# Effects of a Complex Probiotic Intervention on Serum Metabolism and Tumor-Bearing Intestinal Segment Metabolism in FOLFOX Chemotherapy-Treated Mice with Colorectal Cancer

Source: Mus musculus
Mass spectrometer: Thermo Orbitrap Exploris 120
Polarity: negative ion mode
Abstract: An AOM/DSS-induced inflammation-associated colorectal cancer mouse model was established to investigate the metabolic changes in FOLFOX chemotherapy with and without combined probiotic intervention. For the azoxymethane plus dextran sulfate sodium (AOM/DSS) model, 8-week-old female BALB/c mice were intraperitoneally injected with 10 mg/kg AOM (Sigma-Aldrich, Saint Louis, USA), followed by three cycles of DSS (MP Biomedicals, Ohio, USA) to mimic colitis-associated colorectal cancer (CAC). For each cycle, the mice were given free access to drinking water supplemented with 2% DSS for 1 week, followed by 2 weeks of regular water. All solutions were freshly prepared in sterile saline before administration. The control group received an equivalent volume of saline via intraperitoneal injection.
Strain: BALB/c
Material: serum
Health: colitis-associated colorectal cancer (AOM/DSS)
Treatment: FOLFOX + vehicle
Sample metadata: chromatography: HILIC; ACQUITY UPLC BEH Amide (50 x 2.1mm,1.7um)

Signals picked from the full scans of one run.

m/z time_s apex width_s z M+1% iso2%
173.117 38 3.4e5 11 - - -
140.986 38 3.3e5 22 - - -
465.356 38 3.2e5 7 - - -
82.056 38 1.8e6 3 - - -
776.517 38 1.6e6 3 1 61 -
142.060 38 1.5e6 4 - - -
85.171 38 1.5e6 5 - - -
760.488 38 1.4e6 5 1 60 -
752.519 38 1.4e6 4 1 33 -
736.488 38 1.4e6 3 1 52 -
82.504 38 1.0e6 4 - - -
82.168 38 7.4e5 3 - - -
85.282 38 7.2e5 4 - - -
770.567 38 6.1e5 5 - - -
147.011 38 6.0e5 8 - - -
166.050 38 5.9e5 5 - - -
754.568 38 5.4e5 5 - - -
239.057 38 5.4e5 7 - - -
324.072 38 4.6e5 17 - - -
127.948 38 4.3e5 12 - - -
940.551 38 4.3e5 4 - - -
139.025 38 4.2e5 9 - - -
201.112 38 4.0e5 10 - - -
473.362 38 4.0e5 15 - - -
955.562 38 2.8e5 3 - - -
482.118 38 2.7e5 16 - - -
359.185 39 1.8e6 5 1 35 -
241.071 39 1.8e6 7 2 31 -
253.216 39 1.5e6 6 1 19 -
266.139 39 1.4e6 4 - - -
79.390 39 1.3e6 3 - - -
199.133 39 1.1e6 3 - - -
163.039 39 1.1e6 15 - - -
507.222 39 1.1e6 5 1 28 -
201.149 39 1.1e6 4 - - -
483.114 39 1.1e6 23 - - -
285.206 39 1.0e6 4 - - -
712.489 39 9.9e5 3 1 56 -
252.159 39 9.6e5 4 - - -
728.519 39 8.7e5 3 - - -
211.097 39 8.3e5 3 - - -
227.201 39 8.1e5 6 - - -
389.268 39 7.2e5 3 - - -
183.102 39 7.1e5 5 - - -
269.247 39 6.9e5 5 - - -
795.548 39 6.8e5 7 1 60 -
175.024 39 6.6e5 6 - - -
794.532 39 6.4e5 5 - - -
287.221 39 6.2e5 4 - - -
521.419 39 5.9e5 6 - - -
79.501 39 5.9e5 3 - - -
503.263 39 5.6e5 3 - - -
119.034 39 5.4e5 9 - - -
88.064 39 5.4e5 5 - - -
90.951 39 5.3e5 6 - - -
271.190 39 5.1e5 5 - - -
234.063 39 4.9e5 7 - - -
855.499 39 4.9e5 6 - - -
309.278 39 4.5e5 5 - - -
157.123 39 4.5e5 5 - - -
83.013 39 4.4e5 7 - - -
228.159 39 4.1e5 4 - - -
254.175 39 3.9e5 3 - - -
833.566 39 3.8e5 6 - - -
199.169 39 3.7e5 7 - - -
339.198 39 3.3e5 6 - - -
520.245 39 3.2e5 10 - - -
249.024 39 3.1e5 12 - - -
241.216 39 3.0e5 6 - - -
806.586 39 3.0e5 7 - - -
147.044 39 2.9e5 3 - - -
88.175 39 2.5e5 3 - - -
305.247 39 2.5e5 6 - - -
303.232 40 1.8e6 5 - - -
151.039 40 1.7e6 5 - - -
75.008 40 1.6e6 8 - - -
196.010 40 1.5e6 8 - - -
860.561 40 1.5e6 5 1 73 -
233.029 40 1.1e6 7 - - -
111.008 40 1.0e6 24 - - -
119.016 40 9.4e5 7 - - -
349.237 40 9.0e5 4 - - -
185.117 40 8.8e5 5 - - -
794.539 40 8.1e5 7 - - -
226.144 40 6.4e5 4 - - -
242.056 40 6.2e5 6 - - -
357.263 40 6.2e5 4 - - -
519.403 40 5.8e5 9 - - -
277.216 40 5.5e5 5 - - -
285.062 40 5.1e5 7 - - -
892.551 40 4.9e5 5 - - -
557.284 40 4.9e5 5 - - -
931.568 40 4.7e5 9 1 94 -
351.055 40 4.7e5 8 - - -
231.159 40 4.6e5 5 - - -
86.024 40 4.5e5 6 - - -
237.112 40 4.5e5 3 - - -
349.149 40 4.4e5 5 - - -
512.267 40 4.2e5 7 - - -
162.055 40 4.1e5 5 - - -
325.183 40 3.9e5 32 - - -
496.271 40 3.6e5 4 - - -
363.216 40 3.6e5 4 - - -
881.516 40 3.3e5 7 - - -
297.169 40 3.3e5 7 - - -
98.024 40 3.2e5 20 - - -
169.086 40 3.1e5 4 - - -
154.036 40 2.6e5 13 - - -
189.112 40 2.3e5 5 - - -
239.077 40 2.1e6 3 - - -
101.060 40 2.0e6 5 - - -
339.057 40 1.9e6 4 - - -
333.206 40 1.6e6 3 1 21 -
268.154 40 1.1e6 3 - - -
457.279 40 1.1e6 5 - - -
934.599 40 9.3e5 5 1 43 -
335.221 40 9.3e5 5 - - -
155.001 40 8.8e5 29 - - -
942.579 40 8.7e5 3 1 51 50
213.149 40 8.0e5 6 - - -
259.190 40 5.8e5 6 - - -
916.561 40 5.5e5 8 - - -
206.012 40 5.4e5 31 - - -
145.050 40 5.0e5 9 - - -
496.245 40 4.5e5 9 - - -
377.232 40 4.5e5 7 - - -
874.575 40 4.5e5 8 - - -
355.087 40 4.4e5 5 - - -
465.303 40 4.4e5 6 - - -
269.991 40 3.7e5 8 - - -
209.117 40 3.4e5 5 - - -
449.325 40 3.1e5 4 - - -
922.568 40 2.9e5 6 1 69 -
491.372 40 2.7e5 5 - - -
297.242 40 2.5e5 9 - - -
116.035 40 2.4e5 15 - - -
263.043 41 1.9e6 4 - - -
555.271 41 1.9e6 7 1 36 -
270.170 41 1.5e6 6 - - -
761.578 41 1.4e6 9 - - -
986.637 41 1.4e6 3 - - -
213.016 41 1.3e6 11 - - -
531.271 41 1.3e6 7 1 34 -
103.003 41 1.2e6 8 - - -
433.279 41 1.1e6 5 1 30 -
290.062 41 1.1e6 5 - - -
459.294 41 9.7e5 5 - - -
401.082 41 9.2e5 4 - - -
331.077 41 9.2e5 3 - - -
369.299 41 8.0e5 3 - - -
483.306 41 8.0e5 3 - - -
1012.657 41 7.6e5 3 1 58 -
251.095 41 5.2e5 32 - - -
250.111 41 5.1e5 3 - - -
507.305 41 4.7e5 3 - - -
76.970 41 4.7e5 7 - - -
247.071 41 4.6e5 7 - - -
184.061 41 4.4e5 3 - - -
975.597 41 4.2e5 3 1 77 -
513.269 41 4.0e5 3 - - -
281.050 41 4.0e5 6 - - -
455.263 41 4.0e5 6 - - -
857.514 41 3.8e5 16 - - -
832.565 41 3.6e5 6 - - -
856.565 41 3.1e5 4 - - -
431.263 41 3.0e5 5 - - -
962.633 41 2.6e5 6 - - -
116.071 41 2.6e5 7 - - -
187.133 42 1.9e6 5 1 10 -
898.577 42 1.8e6 6 - - -
914.549 42 9.0e5 6 1 47 -
461.309 42 6.4e5 5 - - -
299.076 42 6.4e5 5 - - -
337.149 42 6.0e5 5 - - -
509.321 42 5.4e5 3 - - -
265.040 42 4.8e5 3 - - -
475.283 42 4.4e5 4 - - -
888.591 42 4.0e5 7 1 76 -
387.176 42 3.6e5 3 - - -
789.608 42 2.5e5 6 - - -
147.029 42 1.2e6 15 - - -
930.567 42 7.3e5 9 - - -
439.232 42 4.9e5 6 - - -
473.267 42 4.4e5 7 - - -
880.565 42 2.8e5 5 - - -
309.069 42 2.8e5 3 - - -
196.993 42 2.3e5 3 - - -
917.568 42 2.1e5 3 - - -
172.957 43 9.3e5 7 - - -
255.159 43 8.4e5 8 - - -
511.303 43 8.4e5 18 1 30 -
926.607 43 6.9e5 5 1 61 -
191.072 43 6.2e5 3 - - -
151.061 43 5.7e5 4 - - -
297.065 43 5.1e5 4 - - -
91.040 43 4.3e5 3 - - -
367.284 43 3.2e5 3 - - -
294.045 43 3.0e5 5 - - -
97.040 43 2.9e5 27 - - -
368.082 43 2.3e5 11 - - -
409.306 43 2.3e5 7 - - -
403.159 43 2.2e5 3 - - -
840.530 43 1.9e5 11 - - -
124.971 43 1.8e5 23 - - -
763.589 43 1.7e5 11 - - -
337.235 43 1.5e5 11 - - -
91.055 44 9.5e5 7 - - -
232.924 44 5.5e5 5 - - -
215.013 44 4.8e5 9 - - -
309.118 44 3.3e5 6 - - -
866.545 44 3.1e5 4 - - -
313.092 44 3.0e5 4 - - -
112.015 44 2.8e5 8 - - -
103.040 44 2.5e5 15 - - -
213.011 44 2.3e5 4 - - -
994.562 44 2.3e5 7 - - -
140.010 44 7.3e5 4 - - -
180.033 44 4.9e5 10 - - -
778.535 44 3.8e5 7 1 71 -
237.007 44 1.6e5 17 - - -
266.106 44 1.2e5 3 - - -
315.082 45 5.9e5 3 - - -
751.440 45 3.2e5 15 - - -
249.062 45 2.8e5 4 - - -
130.014 45 2.3e5 25 - - -
858.581 45 2.2e5 9 - - -
268.030 45 2.0e5 7 - - -
97.004 45 1.5e5 3 - - -
582.375 45 1.4e5 9 - - -
162.982 45 1.3e5 27 - - -
261.052 45 1.1e6 4 - - -
135.045 45 4.2e5 5 - - -
251.014 45 2.0e5 11 - - -
928.584 45 2.0e5 10 - - -
860.603 45 1.6e5 8 - - -
94.065 45 1.3e5 8 - - -
223.027 45 1.2e5 21 - - -
102.019 46 1.8e6 13 - - -
875.616 46 3.5e5 11 - - -
895.577 46 3.3e5 11 - - -
926.564 46 2.8e5 8 1 46 -
276.035 46 2.5e5 9 - - -
355.284 46 2.2e5 3 - - -
118.014 46 2.1e5 12 - - -
93.841 46 2.0e5 9 - - -
983.601 46 1.7e5 5 - - -
942.542 46 1.2e5 7 - - -
944.556 46 1.2e5 3 - - -
979.569 46 1.1e5 6 - - -
765.456 46 1.1e5 6 - - -
93.953 46 1.0e5 7 - - -
133.050 47 1.2e6 10 - - -
391.284 47 7.3e5 5 1 24 -
869.566 47 4.9e5 9 - - -
179.988 47 4.8e5 35 - - -
255.046 47 2.9e5 25 - - -
127.001 47 2.5e5 10 - - -
322.113 47 2.3e5 6 - - -
752.443 47 1.6e5 13 - - -
858.519 47 1.5e5 16 - - -
334.209 47 1.5e5 3 - - -
569.331 47 1.2e5 3 - - -
977.624 47 9.8e4 5 - - -
483.271 48 7.8e5 19 1 28 -
218.045 48 5.0e5 14 - - -
381.077 48 3.6e5 10 - - -
293.050 48 3.3e5 10 - - -
191.038 48 2.8e5 12 - - -
823.572 48 2.2e5 8 1 49 -
109.040 48 2.1e5 26 - - -
949.612 48 1.7e5 4 - - -
922.615 48 1.6e5 19 - - -
255.011 48 1.2e5 6 - - -
236.004 48 1.8e6 23 - - -
363.072 48 1.0e6 17 - - -
137.035 48 7.4e5 5 - - -
871.579 48 4.6e5 13 - - -
362.076 48 2.9e5 17 - - -
982.597 48 2.7e5 10 - - -
954.558 48 2.6e5 6 1 71 -
383.290 48 2.0e5 10 - - -
262.027 48 1.9e5 9 - - -
250.056 48 1.1e5 9 - - -
897.602 49 5.5e5 10 - - -
280.066 49 5.3e5 11 - - -
870.572 49 4.9e5 9 - - -
287.015 49 2.5e5 5 - - -
956.576 49 2.3e5 6 1 79 -
96.956 49 9.9e4 7 - - -
239.091 49 3.5e5 4 - - -
591.352 49 2.8e5 16 1 42 -
789.573 49 2.5e5 11 - - -
211.097 49 1.8e5 7 - - -
162.939 49 1.2e5 4 - - -
920.502 49 1.0e5 4 - - -
341.268 50 1.4e6 3 - - -
321.136 50 7.3e5 4 - - -
195.087 50 5.4e5 5 - - -
369.227 50 5.1e5 5 - - -
364.051 50 4.4e5 13 - - -
171.986 50 4.4e5 8 - - -
135.066 50 3.3e5 5 - - -
353.232 50 2.6e5 6 - - -
347.024 50 1.9e5 9 - - -
976.614 50 1.6e5 14 - - -
517.388 50 1.5e5 3 - - -
165.019 50 1.2e5 14 - - -
157.050 50 1.2e5 5 - - -
283.006 50 1.0e5 5 - - -
169.011 51 1.3e6 15 - - -
331.190 51 1.0e6 3 - - -
874.612 51 8.3e5 11 - - -
339.253 51 7.9e5 3 - - -
920.597 51 7.7e5 11 1 57 -
143.071 51 3.7e5 3 - - -
272.992 51 2.7e5 7 - - -
174.012 51 2.0e5 18 - - -
187.959 51 1.5e5 8 - - -
367.211 51 1.5e5 8 - - -
300.987 51 1.3e5 3 - - -
260.040 51 1.2e5 7 - - -
307.004 51 1.2e5 5 - - -
197.006 51 2.0e6 9 1 7 -
261.024 51 1.7e6 10 - - -
892.566 51 1.4e6 9 1 61 29
896.597 51 1.1e6 11 - - -
868.562 51 7.8e5 11 - - -
212.980 51 7.7e5 8 - - -
174.055 51 6.4e5 3 - - -
227.091 51 5.0e5 3 - - -
228.159 51 4.3e5 3 - - -
299.185 51 3.2e5 3 - - -
170.996 51 2.3e5 9 - - -
399.183 51 2.1e5 5 - - -
233.154 51 1.2e5 25 - - -
907.532 51 1.2e5 21 - - -
145.086 51 1.1e5 6 - - -
327.253 52 8.4e5 3 - - -
244.997 52 5.6e5 11 - - -
208.028 52 5.2e5 11 - - -
319.121 52 5.0e5 4 - - -
365.088 52 2.3e5 12 - - -
200.128 52 2.2e5 20 - - -
898.614 52 2.1e5 7 - - -
899.679 52 2.1e5 13 1 64 -
172.024 52 1.6e5 15 - - -
1036.596 52 1.5e5 11 - - -
787.538 52 1.1e5 5 - - -
1038.608 52 1.1e5 5 - - -
209.006 52 1.0e5 7 - - -
251.077 53 1.7e5 7 - - -
345.092 53 1.5e5 3 - - -
417.320 53 1.0e5 5 - - -
173.118 53 9.1e5 5 - - -
257.077 53 4.2e5 5 - - -
417.025 53 1.7e5 4 - - -
329.232 53 1.7e5 16 - - -
116.071 53 1.3e5 20 - - -
118.992 53 1.1e5 21 - - -
323.002 54 4.4e5 7 - - -
377.195 54 4.1e5 13 - - -
192.022 54 3.2e5 15 - - -
314.063 54 3.0e5 13 - - -
333.205 54 2.4e5 3 - - -
330.037 54 2.1e5 9 - - -
856.502 54 1.6e5 24 - - -
127.014 54 1.6e5 7 - - -
179.996 54 9.7e4 14 - - -
124.040 54 8.5e4 14 - - -
307.028 55 1.8e6 6 1 11 -
210.043 55 6.7e5 11 - - -
541.336 55 6.3e5 3 1 28 -
617.271 55 4.7e5 19 1 42 -
479.299 55 4.1e5 3 1 35 -
437.073 55 3.9e5 19 - - -
569.331 55 3.6e5 4 - - -
139.001 55 3.5e5 6 - - -
349.057 55 3.2e5 5 - - -
121.999 55 2.8e5 6 - - -
527.048 55 2.4e5 5 - - -
487.271 55 2.4e5 3 - - -
324.064 55 2.4e5 8 - - -
225.026 55 1.9e5 7 - - -
963.637 55 1.8e5 15 - - -
411.039 55 1.7e5 5 - - -
378.082 55 1.4e5 11 - - -
558.996 55 1.2e5 3 - - -
949.585 55 9.7e4 3 - - -
294.929 55 9.1e4 8 - - -
198.028 55 1.8e6 7 - - -
165.005 55 1.8e6 6 1 8 -
982.621 55 1.7e6 5 1 62 -
956.604 55 1.6e6 7 1 50 23
154.025 55 1.4e6 6 - - -
1002.589 55 1.1e6 7 1 57 26
653.045 55 8.2e5 4 1 22 -
307.083 55 8.0e5 5 - - -
978.589 55 6.9e5 6 1 48 -
518.002 55 6.3e5 5 - - -
637.071 55 6.0e5 4 1 23 -
